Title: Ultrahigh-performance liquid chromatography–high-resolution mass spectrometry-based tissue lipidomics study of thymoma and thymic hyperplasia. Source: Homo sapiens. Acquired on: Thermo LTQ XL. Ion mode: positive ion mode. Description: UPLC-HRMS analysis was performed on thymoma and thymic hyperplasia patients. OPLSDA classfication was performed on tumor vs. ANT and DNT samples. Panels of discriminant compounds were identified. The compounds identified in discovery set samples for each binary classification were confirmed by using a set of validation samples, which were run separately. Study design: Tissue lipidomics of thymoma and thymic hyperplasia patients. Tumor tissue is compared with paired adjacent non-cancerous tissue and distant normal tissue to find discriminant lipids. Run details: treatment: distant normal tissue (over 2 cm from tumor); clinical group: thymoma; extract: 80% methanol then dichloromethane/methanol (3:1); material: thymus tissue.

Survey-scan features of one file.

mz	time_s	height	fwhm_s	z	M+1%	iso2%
120.065	966	2.7e3	37	-	-	-
752.674	967	4.1e4	17	-	-	-
514.531	967	3.3e3	4	-	-	-
873.689	967	2.7e3	7	-	-	-
880.714	968	8.6e3	8	1	63	-
908.747	968	8.6e3	8	1	65	-
800.746	968	3.6e3	11	-	-	-
224.956	968	3.6e3	50	-	-	-
976.849	968	2.5e3	8	-	-	-
868.736	969	5.6e4	8	1	51	-
102.533	969	2.3e4	6	-	-	-
102.645	969	1.3e4	5	-	-	-
899.705	969	1.1e4	6	1	57	19
110.483	969	6.0e3	5	-	-	-
915.680	969	5.9e3	7	1	65	-
110.594	969	4.5e3	4	-	-	-
882.735	969	4.0e3	41	-	-	-
783.766	969	2.9e3	8	-	-	-
393.289	969	2.6e3	18	-	-	-
1022.356	970	2.2e4	7	1	81	60
753.676	970	2.1e4	17	-	-	-
972.796	970	7.2e3	6	1	48	-
944.766	970	7.2e3	8	1	66	-
109.075	970	3.2e3	45	-	-	-
167.154	970	3.2e3	25	-	-	-
129.101	970	2.9e3	57	-	-	-
950.816	970	2.7e3	7	1	72	-
896.809	970	2.7e3	4	-	-	-
1158.343	971	3.4e4	6	1	56	29
1156.342	971	2.8e4	6	1	102	-
125.481	971	1.1e4	4	-	-	-
196.784	971	1.0e4	23	-	-	-
125.370	971	9.2e3	4	-	-	-
124.038	971	4.3e3	41	-	-	-
221.059	972	2.9e4	95	-	-	-
848.719	972	7.5e3	5	1	34	-
847.714	972	7.3e3	5	-	-	-
802.761	972	7.2e3	8	-	-	-
938.834	972	4.9e3	10	1	63	-
965.852	972	4.8e3	13	1	33	-
